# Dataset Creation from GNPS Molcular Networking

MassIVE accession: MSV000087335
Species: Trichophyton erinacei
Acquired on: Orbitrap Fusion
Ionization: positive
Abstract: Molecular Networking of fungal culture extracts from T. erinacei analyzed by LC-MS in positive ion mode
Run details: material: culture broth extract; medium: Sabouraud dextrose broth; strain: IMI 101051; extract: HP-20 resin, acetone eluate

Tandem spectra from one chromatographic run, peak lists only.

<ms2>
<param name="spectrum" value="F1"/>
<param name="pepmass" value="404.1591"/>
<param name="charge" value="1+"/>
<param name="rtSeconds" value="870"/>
<mass_to_charge>386.1781 385.2261 376.2021 375.2220 358.1711 357.1120 245.0871 361.1620 359.1120 333.2281 360.2521 274.0331 321.1020 334.1710 247.0981 306.9741 377.1410 349.1850 324.9610 273.1630 188.0821 346.1470 267.9720 276.0560 342.0280 244.2101 199.0070 261.1120 212.0860 259.1050 211.1990 217.1931 198.0310 388.1610 293.0361 392.9440</mass_to_charge>
<abundance>100.0 93.3 81.1 71.5 63.2 54.5 44.0 26.2 25.5 22.9 21.4 19.0 19.0 18.8 15.9 15.0 15.0 14.3 13.0 12.8 12.5 11.9 10.6 9.8 9.8 9.6 9.3 9.2 8.3 8.3 8.2 8.0 7.7 7.7 7.6 7.5</abundance>
</ms2>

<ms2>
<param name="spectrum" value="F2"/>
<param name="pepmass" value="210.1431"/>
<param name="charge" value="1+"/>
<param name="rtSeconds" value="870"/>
<mass_to_charge>182.1241 165.0961 167.1011 183.1011 193.1031 181.1921 166.0010 168.0021 191.9711 195.1231 149.0280 98.0470 179.1410 163.1180 194.1010 106.9931 83.9871</mass_to_charge>
<abundance>100.0 63.7 24.1 19.2 15.0 10.0 7.5 5.6 3.7 3.7 3.6 3.5 3.3 2.8 2.7 2.5 2.2</abundance>
</ms2>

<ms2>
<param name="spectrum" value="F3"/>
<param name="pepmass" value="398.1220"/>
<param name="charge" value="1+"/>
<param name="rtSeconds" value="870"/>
<mass_to_charge>380.1190 293.0970 350.0951 311.1270 309.1141 381.1100 352.1070 369.1200 370.1091 351.0850 294.0880 327.1220 312.0571 310.0160 353.1281 379.3051 265.0341 354.1481 281.1290 260.9281 371.1550 269.9961 323.2431 268.0491 334.0961 291.1761 325.0290 308.0601 285.0820 267.0191 264.0901 355.0620 280.1521 335.1081 266.0261 283.2040</mass_to_charge>
<abundance>100.0 83.4 70.8 53.1 45.4 29.0 24.9 21.7 21.0 20.5 17.9 15.3 12.8 12.2 10.3 9.8 7.4 7.1 5.3 4.7 4.6 3.8 3.6 3.3 3.2 3.1 3.0 2.6 2.5 2.5 2.3 2.2 2.2 2.2 2.2 2.1</abundance>
</ms2>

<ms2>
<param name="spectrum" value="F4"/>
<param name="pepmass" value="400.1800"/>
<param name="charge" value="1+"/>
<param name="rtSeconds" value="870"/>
<mass_to_charge>381.1790 382.2080 371.1551 294.0991 351.0921 372.2291 353.2191 312.1121 310.1111 354.1121 293.1400 264.0951 383.1241 364.1610 282.3051 369.1130 311.0431 352.0820 356.1021 266.2211 355.1040 339.2241 295.2291 300.2050 328.0261 373.1411 241.2191 363.1181 291.9231 265.1021 287.0480 335.3391 284.8231 357.0961 327.0540 350.1981</mass_to_charge>
<abundance>100.0 82.3 46.9 42.9 40.9 37.4 37.0 29.7 21.9 20.9 11.4 10.8 10.4 9.4 9.2 8.9 8.7 8.6 7.2 7.2 7.0 6.8 6.4 6.2 6.2 6.0 5.4 5.3 5.3 5.1 5.1 5.1 4.8 4.8 4.5 4.5</abundance>
</ms2>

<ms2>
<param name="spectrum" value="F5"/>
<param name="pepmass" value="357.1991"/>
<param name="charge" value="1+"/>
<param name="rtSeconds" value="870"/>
<mass_to_charge>240.1361 268.1530 311.1851 329.1891 312.0410 241.2221 212.2441 269.0340 339.1450 310.1130 330.2310 222.1620 348.1370 327.1341 301.1351 328.3770 312.6830 224.1950 255.1771 224.8241 282.9590 309.3121 353.4380 282.2600</mass_to_charge>
<abundance>100.0 82.9 47.8 46.0 21.7 13.2 13.1 12.9 11.4 9.1 9.1 8.1 6.0 5.9 4.6 4.1 4.0 3.3 3.1 2.9 2.5 2.5 2.4 2.1</abundance>
</ms2>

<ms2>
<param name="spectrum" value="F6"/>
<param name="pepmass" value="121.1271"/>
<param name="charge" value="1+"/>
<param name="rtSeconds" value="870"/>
<mass_to_charge>93.0931 105.0751 79.0781</mass_to_charge>
<abundance>100.0 15.4 12.9</abundance>
</ms2>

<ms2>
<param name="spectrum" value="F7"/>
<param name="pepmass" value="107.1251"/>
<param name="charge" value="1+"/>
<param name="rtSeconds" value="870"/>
<mass_to_charge>79.0171 91.0381 79.8660</mass_to_charge>
<abundance>100.0 38.4 2.3</abundance>
</ms2>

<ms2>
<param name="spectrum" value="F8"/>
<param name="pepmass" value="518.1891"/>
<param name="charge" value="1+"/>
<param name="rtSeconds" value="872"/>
<mass_to_charge>245.0341 302.0951 274.1291 473.2050 500.2180 371.1121 474.1291 501.1781 202.9991 303.2451 372.0821 370.1431 405.0310 246.0500 471.1710 399.0911 490.2170 499.1370 475.1021 217.1610 222.1371 433.2771 274.8841 420.1400 501.9731 319.2650 333.1561 349.2480 172.0680 472.2240 360.1060 229.1640 343.0171 452.1370 289.0420 348.0581</mass_to_charge>
<abundance>100.0 80.8 68.0 66.9 52.0 47.3 25.3 24.9 11.4 11.0 10.7 5.7 5.4 5.2 5.0 4.9 4.8 4.8 4.7 4.1 4.1 4.1 3.6 3.3 2.9 2.8 2.8 2.7 2.7 2.5 2.4 2.4 2.4 2.2 2.2 2.1</abundance>
</ms2>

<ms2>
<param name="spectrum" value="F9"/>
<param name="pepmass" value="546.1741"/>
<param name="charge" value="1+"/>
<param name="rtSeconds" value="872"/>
<mass_to_charge>500.1551 518.1581 501.2021 528.1830 527.2040 529.1591 302.1651 284.0881 517.2831 519.0811 499.1671 399.1431 245.0041 510.3191 472.1611 414.1140 285.0540 432.2271 485.2310 447.1520 482.2391 515.2200 303.0641 431.2150 358.1111 513.5521 400.1641 380.1391 502.1460 429.2031 256.1121 386.1811 516.0721 245.8991 455.2071 419.7740</mass_to_charge>
<abundance>100.0 80.9 41.4 40.1 36.7 26.8 19.8 13.8 11.5 11.0 8.6 7.9 6.2 5.9 5.8 5.8 5.4 5.0 4.4 4.1 3.9 3.8 3.8 3.7 3.7 3.6 3.5 3.5 3.4 3.3 3.3 3.1 3.1 3.1 3.0 3.0</abundance>
</ms2>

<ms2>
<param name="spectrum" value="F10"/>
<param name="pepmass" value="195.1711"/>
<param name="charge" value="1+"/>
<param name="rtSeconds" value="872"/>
<mass_to_charge>177.1551 109.0801 121.1031 127.1021 71.0621 123.1251 95.0310 125.1251 167.0011 107.0741 81.0921 149.0731 83.0010 135.1791 168.0281 177.9391 153.0710 99.0390 151.1221</mass_to_charge>
<abundance>100.0 28.9 23.9 15.4 14.9 14.1 13.8 12.6 12.2 6.9 6.6 5.1 4.6 4.3 4.2 3.7 3.1 2.4 2.0</abundance>
</ms2>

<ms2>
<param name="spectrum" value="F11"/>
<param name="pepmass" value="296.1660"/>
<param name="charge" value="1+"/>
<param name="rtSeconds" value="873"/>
<mass_to_charge>268.1331 279.0871 224.1590 267.1620 251.1161 277.1360 195.0511 278.0460 269.1200 223.1111 239.2421 252.0851 250.0530 253.1931 207.1521 242.1400 222.1161 183.1561 254.0940 280.0081 249.0691 194.0630 209.1511 182.1341</mass_to_charge>
<abundance>100.0 54.5 15.0 14.2 9.3 8.6 7.3 7.2 6.8 6.1 5.5 5.5 5.4 4.1 3.4 3.3 2.9 2.7 2.7 2.6 2.4 2.2 2.1 2.1</abundance>
</ms2>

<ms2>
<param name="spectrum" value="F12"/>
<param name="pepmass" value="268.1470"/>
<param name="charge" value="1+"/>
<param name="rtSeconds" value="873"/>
<mass_to_charge>86.0721 227.1440 197.0481 169.0811 240.0960 250.1361 239.0300 222.0741 155.0361 197.9941 251.0741 196.1020 241.1641 183.0641 249.0121 225.1311 170.0251 182.0180 187.0991 224.1060 223.1601 226.1531 200.0390 199.1021 184.0461 181.2040 154.0761 227.7671 252.0561 221.2090 120.1150 211.1080 123.0870 207.1181 210.0231 194.1881</mass_to_charge>
<abundance>100.0 80.1 57.4 51.5 42.6 30.2 27.8 20.2 19.1 18.9 18.4 18.3 17.2 16.5 15.7 15.1 15.1 14.5 13.7 10.5 9.4 9.3 8.4 8.1 6.3 6.3 5.4 5.2 4.9 4.8 4.7 4.5 4.3 4.2 3.9 3.9</abundance>
</ms2>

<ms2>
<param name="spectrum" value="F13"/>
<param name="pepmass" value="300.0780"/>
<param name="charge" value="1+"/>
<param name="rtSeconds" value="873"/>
<mass_to_charge>167.0471 283.1031 244.0471 166.0361 272.0660 284.0311 243.0961 271.0661 254.0200 245.0471 285.0121 268.0850 240.0101 252.9791 134.0231 281.1551 282.1060 167.9930 150.9971 273.0020 123.0661 254.9951 227.0740 148.0621 217.1480 256.1841 229.0320 215.9661</mass_to_charge>
<abundance>100.0 47.0 45.8 39.8 30.5 21.7 18.2 17.8 8.7 8.0 7.3 6.2 5.5 5.2 4.9 4.9 4.8 4.3 3.7 3.2 3.1 2.9 2.7 2.6 2.5 2.4 2.3 2.0</abundance>
</ms2>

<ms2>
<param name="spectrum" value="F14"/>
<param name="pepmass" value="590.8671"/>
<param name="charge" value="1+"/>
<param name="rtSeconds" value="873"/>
<mass_to_charge>582.3911 199.1001 581.6191 221.1621 546.6901 568.8370 397.2161 548.4861 524.8410 177.1551 470.2350 557.9261 340.3910 471.7240 560.5110 353.1290 436.3270 344.1870 580.5130 294.7240 545.2480 567.1500 386.0780 487.3980 534.5050 309.1220 384.2010 561.7320 449.7880 579.2550 502.2060 485.4490 489.8010 201.2110 574.1041 371.0170</mass_to_charge>
<abundance>100.0 41.3 31.3 25.2 23.0 22.5 21.6 12.8 10.1 8.3 7.4 7.0 6.8 6.6 6.5 5.4 5.4 5.3 5.2 5.0 4.9 4.7 4.4 3.9 3.9 3.8 3.8 3.8 3.7 3.7 3.1 3.0 3.0 3.0 3.0 2.9</abundance>
</ms2>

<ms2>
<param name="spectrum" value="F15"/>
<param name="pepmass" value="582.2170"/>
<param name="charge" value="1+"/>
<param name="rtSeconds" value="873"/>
<mass_to_charge>564.2161 563.1960 554.1450 553.1830 537.2120 536.1411 565.3021 535.2270 538.3661 438.1451 455.3040 451.1011 221.2171 521.2031 468.2560 516.1841 420.0791 483.1861 449.1161 469.2711 470.7501 545.1960 422.2081 515.1880 546.1321 456.2200 465.1390 479.9271 482.1121 484.0760 509.2921 437.2360 462.1941 527.3340 466.3381 417.2121</mass_to_charge>
<abundance>100.0 92.1 34.1 33.5 24.9 21.2 20.8 17.9 15.2 15.0 14.5 12.9 12.9 12.4 12.3 11.7 10.7 10.1 9.7 9.7 9.2 9.1 8.9 8.7 8.6 8.5 8.1 7.8 7.6 7.2 7.0 6.8 6.7 6.5 6.4 6.3</abundance>
</ms2>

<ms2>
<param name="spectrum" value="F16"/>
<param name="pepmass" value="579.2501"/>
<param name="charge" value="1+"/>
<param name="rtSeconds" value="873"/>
<mass_to_charge>561.2061 562.2120 551.1730 552.2531 544.1960 533.3201 514.2010 534.0580 435.1880 535.2151 466.0591 415.0911 448.1040 531.2350 519.8591 449.0401 464.2740 467.0970 414.1701 420.1781 451.2341 465.2041 536.2040 419.0821 421.1360 432.1481 453.1861 563.1000 436.0731 526.2211 490.3461 532.3580 479.4001 492.1311 325.1341 517.1220</mass_to_charge>
<abundance>100.0 76.4 64.5 40.6 33.2 33.0 28.3 25.3 21.6 17.5 15.9 15.3 14.8 14.4 14.1 13.9 13.1 12.9 12.4 12.1 11.5 10.8 10.7 10.6 10.3 9.5 8.8 8.8 8.6 8.5 8.3 8.1 7.9 7.9 7.6 7.5</abundance>
</ms2>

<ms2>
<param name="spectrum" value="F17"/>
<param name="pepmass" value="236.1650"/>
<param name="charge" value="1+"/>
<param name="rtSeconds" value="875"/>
<mass_to_charge>190.1091 208.1361 191.1510 194.1521 134.1131 172.1441 180.0831 148.0361 162.1050 160.1361 107.0631 152.0940 121.0161 122.0581 144.1251</mass_to_charge>
<abundance>100.0 14.7 12.7 11.9 11.5 8.0 5.8 3.4 3.2 3.2 2.6 2.4 2.3 2.3 2.2</abundance>
</ms2>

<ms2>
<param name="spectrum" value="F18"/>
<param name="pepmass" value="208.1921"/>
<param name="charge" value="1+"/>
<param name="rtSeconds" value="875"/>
<mass_to_charge>152.0691 190.1880 148.1111 166.1031 162.1491 160.1010 178.1581 122.0851 106.1411 134.0231 181.1801 136.1241 140.1090 110.0861 172.1071 124.1191 94.0711 153.1070 80.0421 118.1161 139.1691 180.0900 112.1061 149.0520</mass_to_charge>
<abundance>100.0 66.5 49.9 32.1 21.4 19.8 13.4 13.3 8.0 7.3 6.8 5.5 5.4 5.1 5.0 3.8 3.8 3.7 3.6 3.1 3.1 2.2 2.1 2.0</abundance>
</ms2>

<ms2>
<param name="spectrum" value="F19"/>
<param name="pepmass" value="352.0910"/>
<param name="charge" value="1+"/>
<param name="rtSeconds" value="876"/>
<mass_to_charge>237.0500 324.0950 255.0371 237.9890 305.2371 323.1291 334.2031 325.0270 209.0411 333.1801</mass_to_charge>
<abundance>100.0 13.9 12.1 12.0 4.3 3.6 3.0 2.6 2.6 2.5</abundance>
</ms2>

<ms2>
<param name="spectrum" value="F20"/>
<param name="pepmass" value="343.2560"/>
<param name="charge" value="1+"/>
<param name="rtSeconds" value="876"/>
<mass_to_charge>325.1660 230.1331 255.1681 307.1041 295.1640 315.2191 326.0920 297.2570 148.1081 184.0661 298.1861 299.2010 240.1380 199.0760 209.1510 200.2070 254.0970 256.0150 296.2751 257.1571 324.1131 271.1651 258.1081 212.0671 166.1120 244.0981 316.2231 308.1651 228.9810 228.0800 270.2180 187.1780 142.1070 226.0011 194.2101 186.0351</mass_to_charge>
<abundance>100.0 57.9 35.6 31.0 24.2 23.3 16.9 13.4 11.7 11.1 10.7 9.7 9.1 8.6 7.3 5.8 5.3 5.2 4.8 4.6 4.4 4.2 4.0 3.9 3.6 3.5 3.2 2.9 2.8 2.8 2.7 2.5 2.3 2.3 2.3 2.2</abundance>
</ms2>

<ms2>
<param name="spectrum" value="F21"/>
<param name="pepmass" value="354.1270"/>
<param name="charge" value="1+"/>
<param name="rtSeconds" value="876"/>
<mass_to_charge>238.0971 325.1731 326.1530 237.0511 335.1721 309.1221 307.1731 336.1671 256.0311 239.0111 323.2451 308.1851 327.1201 305.2261 310.1051 324.1610 194.1341 297.0821 210.0330 311.1131 255.1011 337.1311 239.9441 209.1050 281.0720 212.1561 293.1341 277.2480 266.9970 257.2220 295.2331 249.1330</mass_to_charge>
<abundance>100.0 63.5 32.0 30.9 25.8 19.5 15.4 15.2 12.9 11.2 10.4 9.2 7.5 7.2 6.8 5.8 4.6 4.0 4.0 4.0 4.0 3.9 3.8 3.2 3.0 2.7 2.7 2.5 2.3 2.1 2.1 2.0</abundance>
</ms2>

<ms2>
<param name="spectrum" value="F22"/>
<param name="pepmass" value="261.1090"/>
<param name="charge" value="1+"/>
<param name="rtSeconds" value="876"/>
<mass_to_charge>162.1221 233.1581 126.1521 134.1281 190.0921 176.0941 163.1591 205.0761 219.1500</mass_to_charge>
<abundance>100.0 20.3 16.1 13.4 9.1 4.6 3.5 2.5 2.5</abundance>
</ms2>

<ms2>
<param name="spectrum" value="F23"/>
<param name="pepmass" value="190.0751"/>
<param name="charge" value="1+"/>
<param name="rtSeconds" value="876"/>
<mass_to_charge>162.1111 161.0631 134.1460 162.9501</mass_to_charge>
<abundance>100.0 36.7 18.9 2.7</abundance>
</ms2>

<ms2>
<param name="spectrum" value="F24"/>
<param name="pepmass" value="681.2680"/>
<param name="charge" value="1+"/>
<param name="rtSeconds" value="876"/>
<mass_to_charge>518.2100 437.1571 519.2030 663.2061 380.1381 636.2141 245.0610 302.1530 664.2521 438.1391 546.2070 637.2401 274.1151 381.0701 420.1260 363.1431 392.1451 500.1581 534.2090 303.1120 547.1260 246.0140 535.0980 662.2870</mass_to_charge>
<abundance>100.0 48.9 30.9 30.7 28.1 25.8 15.2 13.6 13.0 11.6 10.4 9.2 7.9 5.9 5.9 5.5 4.5 4.1 3.3 2.8 2.8 2.5 2.3 2.2</abundance>
</ms2>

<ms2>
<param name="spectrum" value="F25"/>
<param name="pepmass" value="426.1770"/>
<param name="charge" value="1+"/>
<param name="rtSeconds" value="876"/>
<mass_to_charge>380.1641 408.1140 381.1331 245.1320 409.0890 398.1830 407.1471 409.9910</mass_to_charge>
<abundance>100.0 31.9 15.3 7.5 7.1 2.8 2.5 2.4</abundance>
</ms2>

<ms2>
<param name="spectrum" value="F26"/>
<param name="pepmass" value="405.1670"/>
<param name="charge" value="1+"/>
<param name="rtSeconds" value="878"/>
<mass_to_charge>291.0850 388.0991 302.1001 247.0771 389.0620 290.1510 377.1431 309.1570 308.1301 359.1330 275.1160 263.0800 292.0291 387.1370 316.1640 318.1301 360.1260 361.1451 334.0760 303.0890 248.0461 344.1091 378.1180 342.1070 279.0381 317.1411</mass_to_charge>
<abundance>100.0 75.4 25.1 24.8 17.6 15.2 13.5 12.2 10.6 10.4 8.7 8.6 8.3 7.9 7.6 6.6 6.4 6.3 5.5 5.2 4.2 3.9 3.8 3.4 2.4 2.3</abundance>
</ms2>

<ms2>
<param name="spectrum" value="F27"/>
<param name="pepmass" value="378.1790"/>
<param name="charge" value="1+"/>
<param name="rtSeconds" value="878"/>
<mass_to_charge>243.1021 244.0930 360.1350 359.1251 291.0651 361.1160 334.1761 308.1440 309.0460 244.9281</mass_to_charge>
<abundance>100.0 25.6 19.0 15.2 4.7 4.4 3.3 2.6 2.2 2.1</abundance>
</ms2>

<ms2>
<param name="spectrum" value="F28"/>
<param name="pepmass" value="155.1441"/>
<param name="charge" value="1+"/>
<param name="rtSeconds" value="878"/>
<mass_to_charge>86.1051 127.1231 114.1401 98.9920 87.1101 128.0960</mass_to_charge>
<abundance>100.0 67.9 16.9 5.7 3.7 2.6</abundance>
</ms2>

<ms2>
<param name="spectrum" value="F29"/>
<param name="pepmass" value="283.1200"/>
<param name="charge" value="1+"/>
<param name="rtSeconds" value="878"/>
<mass_to_charge>255.2310 236.1221 254.3221 239.0731 265.1171 237.0951 264.1111 240.0851 256.0791 253.1201 226.1661 279.8851 238.0690 251.9930 140.1260 227.1291</mass_to_charge>
<abundance>100.0 19.0 18.6 12.5 11.3 6.0 5.4 3.9 3.9 3.4 3.1 3.0 2.2 2.2 2.1 2.0</abundance>
</ms2>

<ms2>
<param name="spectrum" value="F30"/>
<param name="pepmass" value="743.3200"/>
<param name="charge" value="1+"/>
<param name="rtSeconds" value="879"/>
<mass_to_charge>614.3741 724.2761 626.3760 725.2241 726.2191 615.4011 433.2670 708.2501 629.1680 716.5740 627.3091 651.4700 715.1821 698.2310 699.2761 599.1161 298.2110 631.2720 617.1160 682.1541 630.2490 700.4941 434.4460 667.2040 697.2380 639.3931 669.3890 481.0861 695.3760 706.2700 604.9920 688.0941 676.3751 694.0320 643.6091 707.2560</mass_to_charge>
<abundance>100.0 60.2 47.1 43.0 33.7 29.6 28.7 19.3 18.5 17.4 14.4 13.7 13.5 12.5 12.3 11.3 10.8 10.7 10.3 10.0 9.7 9.6 8.9 8.6 8.6 8.5 8.5 8.2 8.1 7.6 7.2 7.2 7.2 7.1 7.1 7.0</abundance>
</ms2>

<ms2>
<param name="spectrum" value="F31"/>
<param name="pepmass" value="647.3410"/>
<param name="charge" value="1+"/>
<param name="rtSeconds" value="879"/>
<mass_to_charge>619.3330 603.2770 534.2560 602.3220 463.1550 618.5991 629.3301 604.2391 541.2540 620.3280 461.1710 484.1851 489.3311 531.1340 535.2531 464.1490 630.1740 488.1330 628.2101 576.2220 600.1620 613.2581 542.0911 586.2070 386.3460 506.2050 253.1340 574.5490 504.1820 299.2861 519.3970 511.5061 490.1571 434.4910 590.7940 605.0840</mass_to_charge>
<abundance>100.0 63.9 51.6 41.9 34.0 19.3 18.7 14.8 10.8 10.0 8.7 8.6 8.5 8.4 8.3 7.0 6.2 6.1 5.8 5.5 5.0 4.8 4.7 4.1 4.0 3.8 3.7 3.7 3.3 2.8 2.7 2.7 2.5 2.5 2.2 2.2</abundance>
</ms2>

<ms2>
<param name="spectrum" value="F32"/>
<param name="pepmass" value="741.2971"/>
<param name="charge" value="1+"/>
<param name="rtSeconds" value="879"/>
<mass_to_charge>723.3071 724.3911 713.2181 638.3210 666.2341 553.1520 712.1611 667.2530 696.2281 698.2000 714.2850 651.7631 697.2740 628.2900 626.2811 639.3450 706.2161 675.3320 693.3461 725.2891 570.1691 695.2230 530.1201 497.2001 643.0240 654.0520 668.2240 529.3570 621.2060 653.2220 665.1661 518.2891 537.2230 684.2110 335.1740 629.2231</mass_to_charge>
<abundance>100.0 80.7 29.4 25.1 24.4 23.2 21.2 20.8 20.6 20.5 18.4 18.3 17.4 16.8 16.5 16.4 16.2 15.0 14.6 13.7 13.7 13.6 12.4 12.4 11.9 10.8 10.7 10.6 10.5 10.3 9.9 9.6 9.5 9.0 9.0 7.9</abundance>
</ms2>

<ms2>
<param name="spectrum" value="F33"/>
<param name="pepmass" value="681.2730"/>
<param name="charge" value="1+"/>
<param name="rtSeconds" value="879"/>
<mass_to_charge>518.2220 437.1511 663.2220 380.1651 519.1580 636.2010 245.0831 302.0781 546.1801 664.2090 274.0741 637.1541 438.1620 420.1771 392.1711 517.5370 363.1251 534.1331 245.9721 381.2371 500.1470 547.1570 217.1321</mass_to_charge>
<abundance>100.0 47.1 30.7 28.2 25.8 22.9 15.9 14.3 12.5 12.0 9.5 9.4 8.7 6.0 5.4 4.9 4.9 4.8 2.9 2.9 2.6 2.5 2.3</abundance>
</ms2>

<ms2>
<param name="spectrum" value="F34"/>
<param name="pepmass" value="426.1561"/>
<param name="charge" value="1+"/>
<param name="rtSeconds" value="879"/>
<mass_to_charge>380.0851 408.1631 245.0751 381.1350 409.3651 397.8141 135.8740</mass_to_charge>
<abundance>100.0 30.3 13.0 6.7 4.5 2.9 2.1</abundance>
</ms2>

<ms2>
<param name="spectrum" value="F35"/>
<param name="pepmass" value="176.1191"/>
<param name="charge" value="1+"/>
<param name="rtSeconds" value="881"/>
<mass_to_charge>148.1531 134.1121 132.0851 82.0781 158.0621 95.0621 159.0701 161.0671 80.0481 94.0791 108.0931 120.0190</mass_to_charge>
<abundance>100.0 16.9 15.7 14.0 12.3 5.4 3.8 3.3 2.8 2.7 2.5 2.2</abundance>
</ms2>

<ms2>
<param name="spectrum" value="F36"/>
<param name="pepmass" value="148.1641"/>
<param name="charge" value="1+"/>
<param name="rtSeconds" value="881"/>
<mass_to_charge>131.0731 107.0711 133.0721 80.0661 132.0240 119.0671 121.0580 106.0530 120.1530 108.0341 55.8900</mass_to_charge>
<abundance>100.0 47.9 24.1 7.4 7.0 6.0 4.4 4.0 3.6 3.4 2.2</abundance>
</ms2>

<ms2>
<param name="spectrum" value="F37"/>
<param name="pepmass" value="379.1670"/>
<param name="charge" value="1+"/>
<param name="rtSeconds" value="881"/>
<mass_to_charge>244.1081 362.1100 243.0991 245.0941 363.0910 361.1831 319.1721 336.1770 344.1230 291.1631 275.1270 318.1880 135.1761 246.0441</mass_to_charge>
<abundance>100.0 59.0 51.2 24.3 13.8 12.2 7.7 6.7 6.5 4.9 4.5 2.7 2.6 2.1</abundance>
</ms2>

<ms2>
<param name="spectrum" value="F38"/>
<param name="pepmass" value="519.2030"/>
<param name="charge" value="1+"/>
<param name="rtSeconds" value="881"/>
<mass_to_charge>501.1851 491.2131 500.1801 388.1180 403.1470 483.2211 473.3271 490.1651 387.2281 404.1841 331.1880 405.1041 406.1450 280.9821 474.1760 502.0150 503.1461 407.1071 360.0911 375.1980 492.0911 440.1781 362.1760 370.0781 415.0791 460.4341 462.2031 372.0930 393.3551 389.2081 458.3651 325.1800 320.0460 445.1441 453.3761 359.2251</mass_to_charge>
<abundance>100.0 35.6 34.1 25.6 24.1 20.9 19.8 15.0 12.6 12.1 12.1 9.8 9.7 9.1 9.0 7.6 7.6 7.5 7.2 6.4 6.3 6.3 5.9 5.2 5.0 5.0 4.8 4.7 4.6 4.2 4.2 4.1 4.0 3.9 3.9 3.8</abundance>
</ms2>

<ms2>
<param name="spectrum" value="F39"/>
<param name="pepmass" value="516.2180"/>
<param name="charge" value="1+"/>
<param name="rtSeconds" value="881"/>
<mass_to_charge>498.2411 488.2071 499.1480 489.1441 471.1540 387.1920 385.1651 399.1290 369.1051 480.2881 469.1990 470.2921 468.1671 403.1741 417.0181 358.1270 417.9561 406.1281 352.1910 456.0340 472.3281 452.1960 426.0941 420.2391 359.2661 402.2470 366.3371 355.1570 485.1111 473.2951 450.2711 325.2910 486.3081 388.1981 422.2371 448.1451</mass_to_charge>
<abundance>100.0 56.8 53.4 28.1 24.8 21.2 19.1 19.0 18.5 17.5 16.3 16.2 16.0 15.5 13.9 13.1 12.4 12.2 12.0 11.9 11.8 11.0 10.8 10.1 9.6 9.4 9.3 9.2 8.8 8.7 8.7 8.4 8.4 8.3 8.0 7.9</abundance>
</ms2>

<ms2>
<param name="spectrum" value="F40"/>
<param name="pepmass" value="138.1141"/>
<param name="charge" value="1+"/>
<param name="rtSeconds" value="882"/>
<mass_to_charge>110.0810 69.9820 120.1551 68.9420 94.9881 96.0241 124.0281 81.9861 111.0640 108.8800 97.0470 93.9890</mass_to_charge>
<abundance>100.0 27.3 15.8 10.5 8.5 7.3 6.7 6.5 4.8 4.1 3.6 3.5</abundance>
</ms2>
